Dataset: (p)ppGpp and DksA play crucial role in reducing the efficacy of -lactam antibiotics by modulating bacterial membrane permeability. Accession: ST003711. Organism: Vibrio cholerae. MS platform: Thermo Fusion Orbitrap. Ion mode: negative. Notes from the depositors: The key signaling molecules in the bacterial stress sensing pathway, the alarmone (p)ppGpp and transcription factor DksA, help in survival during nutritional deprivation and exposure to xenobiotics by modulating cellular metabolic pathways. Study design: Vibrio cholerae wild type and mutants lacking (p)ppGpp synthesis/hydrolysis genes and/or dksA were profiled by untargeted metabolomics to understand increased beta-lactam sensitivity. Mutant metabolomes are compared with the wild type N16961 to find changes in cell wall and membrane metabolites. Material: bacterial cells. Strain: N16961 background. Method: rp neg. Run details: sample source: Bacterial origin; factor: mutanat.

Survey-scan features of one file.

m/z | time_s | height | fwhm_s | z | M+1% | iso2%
488.0235 | 549 | 1.3e4 | 23 | - | - | -
605.8882 | 549 | 1.1e4 | 85 | - | - | -
352.9123 | 549 | 1.0e4 | 73 | - | - | -
331.0184 | 549 | 1.0e4 | 9 | - | - | -
468.9928 | 551 | 3.7e4 | 55 | - | - | -
258.9812 | 551 | 3.0e4 | 34 | - | - | -
421.0113 | 551 | 2.9e4 | 57 | - | - | -
315.0075 | 551 | 2.6e4 | 59 | - | - | -
339.0049 | 551 | 2.1e4 | 48 | - | - | -
435.0271 | 551 | 1.6e4 | 52 | - | - | -
293.0026 | 551 | 1.6e4 | 39 | - | - | -
313.0086 | 551 | 1.5e4 | 20 | - | - | -
527.0346 | 551 | 1.4e4 | 34 | - | - | -
360.9743 | 551 | 1.0e4 | 16 | - | - | -
426.9824 | 552 | 3.7e4 | 43 | - | - | -
449.0229 | 552 | 3.3e4 | 55 | - | - | -
296.9778 | 552 | 2.9e4 | 12 | - | - | -
365.0041 | 552 | 2.9e4 | 61 | - | - | -
483.0448 | 552 | 2.7e4 | 45 | - | - | -
399.0261 | 552 | 2.4e4 | 45 | - | - | -
240.9288 | 552 | 1.9e4 | 144 | - | - | -
393.0163 | 554 | 2.5e4 | 46 | - | - | -
403.0213 | 554 | 2.3e4 | 53 | - | - | -
529.0300 | 554 | 2.1e4 | 54 | - | - | -
379.0197 | 554 | 1.8e4 | 41 | - | - | -
359.0129 | 554 | 1.7e4 | 45 | - | - | -
178.9937 | 554 | 1.6e4 | 9 | - | - | -
405.0000 | 554 | 1.6e4 | 25 | - | - | -
375.0258 | 554 | 1.5e4 | 29 | - | - | -
411.0260 | 554 | 1.5e4 | 50 | - | - | -
413.0419 | 554 | 1.3e4 | 21 | - | - | -
489.0178 | 554 | 1.2e4 | 12 | - | - | -
461.0430 | 554 | 1.1e4 | 23 | - | - | -
317.0029 | 556 | 3.3e4 | 50 | - | - | -
377.0039 | 556 | 2.8e4 | 45 | - | - | -
290.9874 | 556 | 2.8e4 | 48 | - | - | -
362.9879 | 556 | 2.3e4 | 43 | - | - | -
292.9827 | 556 | 2.0e4 | 18 | - | - | -
372.9743 | 556 | 1.8e4 | 27 | - | - | -
310.9933 | 556 | 1.7e4 | 29 | - | - | -
465.0542 | 556 | 1.5e4 | 27 | - | - | -
429.0367 | 556 | 1.4e4 | 45 | - | - | -
578.8691 | 556 | 1.4e4 | 59 | - | - | -
491.0337 | 556 | 1.2e4 | 21 | - | - | -
383.0310 | 556 | 1.2e4 | 18 | - | - | -
575.0161 | 556 | 1.1e4 | 20 | - | - | -
500.9990 | 558 | 3.6e4 | 62 | - | - | -
499.0198 | 558 | 3.5e4 | 55 | - | - | -
465.0178 | 558 | 3.3e4 | 62 | - | - | -
497.0240 | 558 | 2.8e4 | 55 | - | - | -
463.0020 | 558 | 2.4e4 | 64 | - | - | -
431.0324 | 558 | 2.2e4 | 48 | - | - | -
480.9925 | 558 | 2.1e4 | 64 | - | - | -
448.9863 | 558 | 1.9e4 | 77 | - | - | -
511.0396 | 558 | 1.6e4 | 34 | - | - | -
543.0458 | 558 | 1.6e4 | 30 | - | - | -
463.0385 | 558 | 1.6e4 | 50 | - | - | -
159.9792 | 558 | 1.5e4 | 273 | - | - | -
391.0200 | 558 | 1.4e4 | 18 | - | - | -
454.9777 | 558 | 1.3e4 | 23 | - | - | -
443.0318 | 558 | 1.1e4 | 11 | - | - | -
515.0145 | 560 | 3.4e4 | 57 | - | - | -
436.9868 | 560 | 2.9e4 | 39 | - | - | -
366.9994 | 560 | 2.7e4 | 45 | - | - | -
357.0153 | 560 | 2.7e4 | 32 | - | - | -
329.2336 | 560 | 2.3e4 | 7 | - | - | -
345.0150 | 560 | 2.0e4 | 27 | - | - | -
425.0227 | 560 | 1.9e4 | 36 | - | - | -
479.0335 | 560 | 1.8e4 | 50 | - | - | -
339.0247 | 560 | 1.6e4 | 27 | - | - | -
461.0229 | 560 | 1.6e4 | 52 | - | - | -
170.9442 | 560 | 1.3e4 | 98 | - | - | -
304.9826 | 560 | 1.3e4 | 20 | - | - | -
301.0078 | 560 | 1.3e4 | 50 | - | - | -
415.0011 | 561 | 3.7e4 | 52 | - | - | -
411.0067 | 561 | 3.6e4 | 43 | - | - | -
397.0104 | 561 | 3.1e4 | 50 | - | - | -
518.9897 | 561 | 3.0e4 | 52 | - | - | -
394.9946 | 561 | 3.0e4 | 39 | - | - | -
481.0291 | 561 | 2.6e4 | 52 | - | - | -
443.0132 | 561 | 2.6e4 | 48 | - | - | -
424.9862 | 561 | 2.3e4 | 46 | - | - | -
381.0153 | 561 | 2.2e4 | 41 | - | - | -
453.0176 | 561 | 2.1e4 | 57 | - | - | -
349.0089 | 561 | 2.0e4 | 34 | - | - | -
312.9919 | 561 | 2.0e4 | 21 | - | - | -
369.0153 | 561 | 1.9e4 | 36 | - | - | -
480.3097 | 561 | 1.8e4 | 18 | - | - | -
595.0217 | 561 | 1.7e4 | 80 | - | - | -
441.0161 | 561 | 1.7e4 | 37 | - | - | -
280.9858 | 561 | 1.6e4 | 18 | - | - | -
330.9824 | 561 | 1.5e4 | 36 | - | - | -
308.9780 | 561 | 1.5e4 | 18 | - | - | -
99.9256 | 561 | 1.2e4 | 14 | - | - | -
336.9892 | 561 | 1.2e4 | 12 | - | - | -
388.9856 | 563 | 3.6e4 | 52 | - | - | -
503.0145 | 563 | 2.8e4 | 55 | - | - | -
363.0056 | 563 | 2.7e4 | 29 | - | - | -
392.9807 | 563 | 2.6e4 | 25 | - | - | -
298.9761 | 563 | 1.6e4 | 7 | - | - | -
368.9992 | 563 | 1.5e4 | 11 | - | - | -
484.9882 | 563 | 1.1e4 | 34 | - | - | -
336.9731 | 567 | 1.6e4 | 20 | - | - | -
364.9850 | 568 | 2.6e4 | 18 | - | - | -
330.9992 | 568 | 2.5e4 | 21 | - | - | -
439.0013 | 570 | 2.7e4 | 64 | - | - | -
326.9035 | 570 | 2.1e4 | 109 | - | - | -
380.9793 | 570 | 1.3e4 | 14 | - | - | -
533.0050 | 572 | 3.6e4 | 55 | - | - | -
400.9855 | 572 | 3.1e4 | 46 | - | - | -
533.0415 | 572 | 3.1e4 | 46 | - | - | -
550.9956 | 572 | 2.9e4 | 54 | - | - | -
475.0194 | 572 | 2.6e4 | 45 | - | - | -
387.0061 | 572 | 2.5e4 | 48 | - | - | -
429.0166 | 572 | 2.4e4 | 59 | - | - | -
561.0364 | 572 | 2.2e4 | 50 | - | - | -
515.0510 | 572 | 2.0e4 | 37 | - | - | -
486.9837 | 572 | 2.0e4 | 54 | - | - | -
467.0334 | 572 | 1.6e4 | 46 | - | - | -
577.0314 | 572 | 1.4e4 | 66 | - | - | -
615.0084 | 574 | 3.6e4 | 39 | - | - | -
529.0107 | 574 | 3.3e4 | 46 | - | - | -
447.0073 | 574 | 3.2e4 | 48 | - | - | -
565.0479 | 574 | 2.9e4 | 41 | - | - | -
579.0270 | 574 | 2.8e4 | 55 | - | - | -
471.0080 | 574 | 2.7e4 | 61 | - | - | -
439.0189 | 574 | 2.5e4 | 37 | - | - | -
513.0353 | 574 | 2.4e4 | 52 | - | - | -
661.0302 | 574 | 2.2e4 | 41 | - | - | -
409.0103 | 574 | 2.0e4 | 50 | - | - | -
401.0214 | 574 | 2.0e4 | 30 | - | - | -
477.0170 | 574 | 2.0e4 | 68 | - | - | -
547.0573 | 574 | 1.9e4 | 36 | - | - | -
421.0281 | 574 | 1.7e4 | 18 | - | - | -
541.0301 | 574 | 1.7e4 | 36 | - | - | -
627.0448 | 574 | 1.6e4 | 32 | - | - | -
575.0327 | 574 | 1.5e4 | 46 | - | - | -
579.0636 | 574 | 1.5e4 | 30 | - | - | -
489.0353 | 574 | 1.4e4 | 32 | - | - | -
525.0355 | 574 | 1.4e4 | 36 | - | - | -
508.9857 | 576 | 3.5e4 | 46 | - | - | -
419.0123 | 576 | 3.3e4 | 36 | - | - | -
352.9840 | 576 | 3.3e4 | 39 | - | - | -
404.9967 | 576 | 3.3e4 | 27 | - | - | -
565.0113 | 576 | 3.2e4 | 55 | - | - | -
294.9536 | 576 | 3.2e4 | 171 | - | - | -
597.0178 | 576 | 3.2e4 | 52 | - | - | -
509.0042 | 576 | 2.9e4 | 43 | - | - | -
595.0386 | 576 | 2.7e4 | 37 | - | - | -
368.9792 | 576 | 2.7e4 | 43 | - | - | -
427.0009 | 576 | 2.7e4 | 45 | - | - | -
461.0038 | 576 | 2.7e4 | 45 | - | - | -
450.9824 | 576 | 2.6e4 | 41 | - | - | -
479.0135 | 576 | 2.5e4 | 52 | - | - | -
553.0114 | 576 | 2.5e4 | 59 | - | - | -
597.0542 | 576 | 2.4e4 | 45 | - | - | -
407.0139 | 576 | 2.3e4 | 55 | - | - | -
545.0416 | 576 | 2.2e4 | 32 | - | - | -
438.9826 | 576 | 2.2e4 | 48 | - | - | -
395.0136 | 576 | 2.1e4 | 66 | - | - | -
501.0167 | 576 | 2.1e4 | 52 | - | - | -
459.0072 | 576 | 2.1e4 | 52 | - | - | -
433.0280 | 576 | 1.9e4 | 23 | - | - | -
418.9763 | 576 | 1.8e4 | 25 | - | - | -
493.0291 | 576 | 1.8e4 | 43 | - | - | -
474.9828 | 576 | 1.7e4 | 41 | - | - | -
645.0181 | 576 | 1.7e4 | 71 | - | - | -
380.9962 | 577 | 3.3e4 | 23 | - | - | -
449.1501 | 577 | 3.2e4 | 11 | - | - | -
399.0059 | 577 | 3.2e4 | 43 | - | - | -
488.9986 | 577 | 3.1e4 | 48 | - | - | -
449.0029 | 577 | 3.0e4 | 34 | - | - | -
615.0447 | 577 | 3.0e4 | 36 | - | - | -
511.0008 | 577 | 3.0e4 | 41 | - | - | -
444.9915 | 577 | 2.9e4 | 41 | - | - | -
514.9952 | 577 | 2.7e4 | 54 | - | - | -
647.0147 | 577 | 2.7e4 | 37 | - | - | -
511.0199 | 577 | 2.7e4 | 48 | - | - | -
431.0122 | 577 | 2.5e4 | 32 | - | - | -
545.0047 | 577 | 2.4e4 | 62 | - | - | -
491.0138 | 577 | 2.3e4 | 30 | - | - | -
485.0241 | 577 | 2.3e4 | 52 | - | - | -
476.9979 | 577 | 2.2e4 | 50 | - | - | -
378.9826 | 577 | 2.0e4 | 16 | - | - | -
258.9160 | 577 | 1.9e4 | 112 | - | - | -
643.0390 | 577 | 1.9e4 | 46 | - | - | -
509.0235 | 577 | 1.8e4 | 57 | - | - | -
539.0327 | 577 | 1.8e4 | 29 | - | - | -
495.0273 | 577 | 1.7e4 | 80 | - | - | -
413.0215 | 577 | 1.7e4 | 18 | - | - | -
457.0289 | 577 | 1.7e4 | 32 | - | - | -
515.0309 | 577 | 1.7e4 | 23 | - | - | -
613.0121 | 577 | 1.6e4 | 78 | - | - | -
593.0426 | 577 | 1.5e4 | 39 | - | - | -
498.9840 | 577 | 1.5e4 | 34 | - | - | -
549.0361 | 577 | 1.4e4 | 12 | - | - | -
521.0425 | 577 | 1.4e4 | 11 | - | - | -
252.9907 | 577 | 1.3e4 | 9 | - | - | -
499.0397 | 577 | 1.3e4 | 23 | - | - | -
547.0015 | 579 | 3.3e4 | 41 | - | - | -
469.0092 | 579 | 3.3e4 | 32 | - | - | -
531.0260 | 579 | 3.3e4 | 46 | - | - | -
482.9887 | 579 | 3.2e4 | 45 | - | - | -
457.0094 | 579 | 3.2e4 | 29 | - | - | -
665.0416 | 579 | 3.1e4 | 29 | - | - | -
497.0043 | 579 | 3.0e4 | 50 | - | - | -
384.9901 | 579 | 3.0e4 | 37 | - | - | -
547.0208 | 579 | 3.0e4 | 57 | - | - | -
561.0170 | 579 | 2.8e4 | 50 | - | - | -
413.0028 | 579 | 2.8e4 | 25 | - | - | -
456.9915 | 579 | 2.8e4 | 54 | - | - | -
348.9901 | 579 | 2.8e4 | 16 | - | - | -
451.0186 | 579 | 2.7e4 | 29 | - | - | -
632.9991 | 579 | 2.7e4 | 39 | - | - | -
577.0115 | 579 | 2.5e4 | 50 | - | - | -
425.0035 | 579 | 2.5e4 | 29 | - | - | -
538.9957 | 579 | 2.4e4 | 48 | - | - | -
495.0077 | 579 | 2.4e4 | 59 | - | - | -
412.9853 | 579 | 2.3e4 | 46 | - | - | -
394.8910 | 579 | 2.3e4 | 158 | - | - | -
567.0269 | 579 | 2.0e4 | 45 | - | - | -
559.0206 | 579 | 1.9e4 | 59 | - | - | -
697.0115 | 579 | 1.9e4 | 36 | - | - | -
488.9796 | 579 | 1.9e4 | 39 | - | - | -
629.0600 | 579 | 1.7e4 | 21 | - | - | -
320.9779 | 579 | 1.7e4 | 39 | - | - | -
483.0261 | 579 | 1.6e4 | 64 | - | - | -
663.0087 | 579 | 1.5e4 | 48 | - | - | -
667.0205 | 579 | 1.5e4 | 37 | - | - | -
631.0201 | 581 | 3.2e4 | 39 | - | - | -
414.9817 | 581 | 2.9e4 | 18 | - | - | -
663.0264 | 581 | 2.5e4 | 41 | - | - | -
647.0507 | 581 | 2.3e4 | 34 | - | - | -
585.0178 | 581 | 2.2e4 | 48 | - | - | -
446.9880 | 581 | 2.1e4 | 45 | - | - | -
543.0264 | 581 | 2.1e4 | 50 | - | - | -
593.0237 | 581 | 2.0e4 | 57 | - | - | -
162.8390 | 581 | 1.8e4 | 62 | - | - | -
625.0295 | 581 | 1.7e4 | 37 | - | - | -
685.0112 | 581 | 1.3e4 | 34 | - | - | -
493.0102 | 583 | 3.1e4 | 48 | - | - | -
579.0076 | 583 | 3.1e4 | 39 | - | - | -
563.0321 | 583 | 3.0e4 | 48 | - | - | -
428.9972 | 583 | 2.9e4 | 46 | - | - | -
430.9953 | 583 | 2.7e4 | 75 | - | - | -
521.0049 | 583 | 2.6e4 | 55 | - | - | -
645.0357 | 583 | 2.4e4 | 39 | - | - | -
489.0161 | 583 | 2.4e4 | 37 | - | - | -
568.9868 | 583 | 1.9e4 | 48 | - | - | -
679.0569 | 583 | 1.9e4 | 37 | - | - | -
462.9824 | 583 | 1.8e4 | 37 | - | - | -
517.0300 | 583 | 1.8e4 | 46 | - | - | -
577.0475 | 583 | 1.6e4 | 32 | - | - | -
588.8980 | 583 | 1.6e4 | 20 | - | - | -
521.0229 | 583 | 1.6e4 | 39 | - | - | -
460.9869 | 583 | 1.5e4 | 39 | - | - | -
675.0452 | 583 | 1.5e4 | 23 | - | - | -
673.0303 | 583 | 1.5e4 | 14 | - | - | -
653.0052 | 583 | 1.5e4 | 37 | - | - | -
459.3270 | 583 | 1.4e4 | 18 | - | - | -
631.0028 | 583 | 1.4e4 | 9 | - | - | -
536.9806 | 583 | 1.3e4 | 30 | - | - | -
402.9807 | 583 | 1.3e4 | 25 | - | - | -
641.0048 | 583 | 1.3e4 | 36 | - | - | -
583.0021 | 585 | 3.1e4 | 54 | - | - | -
687.0075 | 585 | 3.1e4 | 34 | - | - | -
613.0293 | 585 | 2.9e4 | 36 | - | - | -
513.0176 | 585 | 2.7e4 | 82 | - | - | -
600.9926 | 585 | 2.6e4 | 41 | - | - | -
603.0082 | 585 | 2.6e4 | 36 | - | - | -
520.9856 | 585 | 2.5e4 | 39 | - | - | -
665.0054 | 585 | 2.5e4 | 37 | - | - | -
552.9918 | 585 | 2.5e4 | 39 | - | - | -
715.0387 | 585 | 2.5e4 | 39 | - | - | -
611.0142 | 585 | 2.5e4 | 45 | - | - | -
507.0257 | 585 | 2.5e4 | 32 | - | - | -
679.0209 | 585 | 2.5e4 | 36 | - | - | -
629.0044 | 585 | 2.4e4 | 39 | - | - | -
450.2629 | 585 | 2.4e4 | 34 | - | - | -
478.9942 | 585 | 2.4e4 | 41 | - | - | -
595.0022 | 585 | 2.4e4 | 41 | - | - | -
559.0013 | 585 | 2.4e4 | 39 | - | - | -
697.0477 | 585 | 2.4e4 | 36 | - | - | -
535.0206 | 585 | 2.4e4 | 55 | - | - | -
476.9796 | 585 | 2.2e4 | 41 | - | - | -
527.0140 | 585 | 2.1e4 | 64 | - | - | -
617.0240 | 585 | 2.1e4 | 37 | - | - | -
611.0332 | 585 | 2.0e4 | 50 | - | - | -
422.9877 | 585 | 2.0e4 | 41 | - | - | -
532.9860 | 585 | 1.9e4 | 37 | - | - | -
711.0272 | 585 | 1.8e4 | 36 | - | - | -
160.8419 | 585 | 1.8e4 | 61 | - | - | -
406.9763 | 585 | 1.8e4 | 43 | - | - | -
581.0427 | 585 | 1.7e4 | 25 | - | - | -
693.0366 | 585 | 1.7e4 | 37 | - | - | -
471.0249 | 585 | 1.7e4 | 29 | - | - | -
659.0145 | 585 | 1.7e4 | 45 | - | - | -
523.0195 | 585 | 1.7e4 | 30 | - | - | -
659.0514 | 585 | 1.6e4 | 27 | - | - | -
556.9863 | 585 | 1.4e4 | 30 | - | - | -
170.9442 | 585 | 1.4e4 | 16 | - | - | -
727.0391 | 585 | 1.3e4 | 34 | - | - | -
709.0476 | 585 | 1.1e4 | 18 | - | - | -
649.0107 | 586 | 2.9e4 | 45 | - | - | -
525.0165 | 586 | 2.7e4 | 37 | - | - | -
629.0239 | 586 | 2.6e4 | 37 | - | - | -
499.0024 | 586 | 2.5e4 | 86 | - | - | -
695.0326 | 586 | 2.4e4 | 32 | - | - | -
506.9891 | 586 | 2.3e4 | 54 | - | - | -
558.9828 | 586 | 2.1e4 | 39 | - | - | -
494.9886 | 586 | 2.0e4 | 39 | - | - | -
398.9871 | 586 | 2.0e4 | 20 | - | - | -
599.0335 | 586 | 1.9e4 | 29 | - | - | -
588.9920 | 586 | 1.9e4 | 34 | - | - | -
641.0237 | 586 | 1.9e4 | 34 | - | - | -
661.0106 | 586 | 1.8e4 | 37 | - | - | -
682.9966 | 586 | 1.5e4 | 32 | - | - | -
644.9988 | 586 | 1.5e4 | 37 | - | - | -
729.0541 | 586 | 1.2e4 | 21 | - | - | -
454.9937 | 588 | 3.5e4 | 36 | - | - | -
487.0002 | 588 | 3.2e4 | 37 | - | - | -
590.9888 | 588 | 3.2e4 | 34 | - | - | -
681.0169 | 588 | 2.3e4 | 43 | - | - | -
571.0020 | 588 | 2.2e4 | 39 | - | - | -
541.0106 | 588 | 2.1e4 | 41 | - | - | -
677.0419 | 588 | 1.9e4 | 30 | - | - | -
500.9795 | 588 | 1.9e4 | 30 | - | - | -
591.0265 | 588 | 1.7e4 | 36 | - | - | -
623.0139 | 588 | 1.5e4 | 29 | - | - | -
410.9875 | 590 | 3.2e4 | 23 | - | - | -
531.0082 | 590 | 2.9e4 | 77 | - | - | -
564.9919 | 590 | 2.8e4 | 39 | - | - | -
507.0069 | 590 | 2.8e4 | 41 | - | - | -
519.0071 | 590 | 2.6e4 | 39 | - | - | -
466.9938 | 590 | 2.6e4 | 43 | - | - | -
504.9914 | 590 | 2.4e4 | 41 | - | - | -
612.9928 | 590 | 1.9e4 | 37 | - | - | -
544.9860 | 590 | 1.9e4 | 30 | - | - | -
675.0263 | 590 | 1.8e4 | 32 | - | - | -
650.9903 | 590 | 1.6e4 | 32 | - | - | -
729.0179 | 590 | 1.6e4 | 27 | - | - | -
580.9867 | 590 | 1.6e4 | 36 | - | - | -
603.0450 | 590 | 1.5e4 | 27 | - | - | -
328.9039 | 590 | 1.3e4 | 32 | - | - | -
596.9982 | 592 | 3.2e4 | 41 | - | - | -
249.1531 | 592 | 3.0e4 | 9 | - | - | -
733.0293 | 592 | 2.5e4 | 36 | - | - | -
526.9950 | 592 | 2.4e4 | 43 | - | - | -
575.0143 | 592 | 2.4e4 | 41 | - | - | -
524.9980 | 592 | 2.4e4 | 46 | - | - | -
512.9983 | 592 | 2.3e4 | 71 | - | - | -
528.9917 | 592 | 2.2e4 | 45 | - | - | -
533.0221 | 592 | 2.2e4 | 41 | - | - | -
719.0137 | 592 | 2.1e4 | 39 | - | - | -
539.0138 | 592 | 2.0e4 | 39 | - | - | -
442.9954 | 592 | 2.0e4 | 64 | - | - | -
557.0236 | 592 | 1.9e4 | 50 | - | - | -
589.0293 | 592 | 1.8e4 | 39 | - | - | -
625.0108 | 592 | 1.7e4 | 41 | - | - | -
565.0282 | 592 | 1.7e4 | 30 | - | - | -
553.0284 | 592 | 1.6e4 | 25 | - | - | -
677.0053 | 592 | 1.4e4 | 36 | - | - | -
164.9272 | 592 | 1.3e4 | 27 | - | - | -
378.9811 | 593 | 3.2e4 | 9 | - | - | -
475.0002 | 593 | 3.1e4 | 32 | - | - | -
543.0073 | 593 | 2.6e4 | 41 | - | - | -
434.9873 | 593 | 2.6e4 | 37 | - | - | -
563.0145 | 593 | 2.4e4 | 73 | - | - | -
560.9980 | 593 | 2.2e4 | 52 | - | - | -
557.0046 | 593 | 2.2e4 | 46 | - | - | -
562.9955 | 593 | 2.2e4 | 59 | - | - | -
589.0102 | 593 | 2.2e4 | 37 | - | - | -
609.0174 | 593 | 2.1e4 | 52 | - | - | -
358.9749 | 593 | 2.1e4 | 12 | - | - | -
643.0202 | 593 | 2.0e4 | 41 | - | - | -
582.9832 | 593 | 1.8e4 | 29 | - | - | -
570.9830 | 593 | 1.8e4 | 27 | - | - | -
620.9984 | 593 | 1.8e4 | 34 | - | - | -
530.9892 | 593 | 1.7e4 | 61 | - | - | -
627.0081 | 593 | 1.7e4 | 43 | - | - | -
571.0385 | 593 | 1.6e4 | 27 | - | - | -
699.0073 | 593 | 1.6e4 | 36 | - | - | -
621.0355 | 593 | 1.6e4 | 34 | - | - | -
627.0268 | 593 | 1.5e4 | 37 | - | - | -
671.0330 | 593 | 1.5e4 | 25 | - | - | -
496.9853 | 593 | 1.5e4 | 27 | - | - | -
640.9861 | 593 | 1.5e4 | 23 | - | - | -
524.9803 | 593 | 1.3e4 | 14 | - | - | -
610.9952 | 593 | 1.3e4 | 32 | - | - | -
223.0000 | 593 | 1.3e4 | 55 | - | - | -
653.0426 | 593 | 1.3e4 | 20 | - | - | -
472.9844 | 595 | 2.3e4 | 36 | - | - | -
602.9889 | 595 | 2.2e4 | 36 | - | - | -
667.0016 | 595 | 2.2e4 | 41 | - | - | -
713.0232 | 595 | 2.1e4 | 37 | - | - | -
593.0050 | 595 | 1.9e4 | 50 | - | - | -
635.0147 | 595 | 1.8e4 | 48 | - | - | -
672.9920 | 595 | 1.8e4 | 32 | - | - | -
180.8996 | 595 | 1.5e4 | 48 | - | - | -
643.0014 | 595 | 1.3e4 | 25 | - | - | -
